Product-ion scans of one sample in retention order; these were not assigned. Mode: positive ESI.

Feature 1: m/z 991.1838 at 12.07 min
strong (>30%): 991.1859
medium (5-30%): 283.2627 988.6619 989.1567 989.6505
weak (<5%): 284.2619

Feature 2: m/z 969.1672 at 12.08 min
strong (>30%): 969.1732
medium (5-30%): 283.2651 284.2702

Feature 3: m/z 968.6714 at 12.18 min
strong (>30%): 968.6709
medium (5-30%): 283.2653
weak (<5%): 307.2614 966.6912

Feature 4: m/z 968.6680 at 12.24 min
strong (>30%): 968.6683
medium (5-30%): 283.2656
weak (<5%): 284.2647 966.6945

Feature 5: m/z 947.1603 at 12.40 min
strong (>30%): 947.1590
medium (5-30%): 283.2622
weak (<5%): 945.3621

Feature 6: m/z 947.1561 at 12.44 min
strong (>30%): 947.1622
medium (5-30%): 283.2631 945.1812

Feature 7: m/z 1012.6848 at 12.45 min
strong (>30%): 1012.6969
medium (5-30%): 283.2613 968.6382

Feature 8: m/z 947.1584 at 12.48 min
strong (>30%): 947.1594
medium (5-30%): 283.2269 283.2615 284.2652 879.7321 945.6535

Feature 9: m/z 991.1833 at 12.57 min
strong (>30%): 991.1860
medium (5-30%): 283.2661 988.6524 989.1702 989.6805
weak (<5%): 239.2406 988.7081

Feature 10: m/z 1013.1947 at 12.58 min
strong (>30%): 1013.1987
medium (5-30%): 283.2627 284.2720

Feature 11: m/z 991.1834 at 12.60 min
strong (>30%): 991.1884
medium (5-30%): 283.2638 988.6621 989.6633
weak (<5%): 284.2696

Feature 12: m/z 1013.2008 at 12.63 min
strong (>30%): 1013.2008
medium (5-30%): 283.2656 284.2683

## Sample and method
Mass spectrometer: maXis
Sample: run type: blank; method: C18 RP-UHPLC, positive mode LC-MS/MS, Bruker maXis Impact
Study: GFOP - Food - Plate22 grain complex
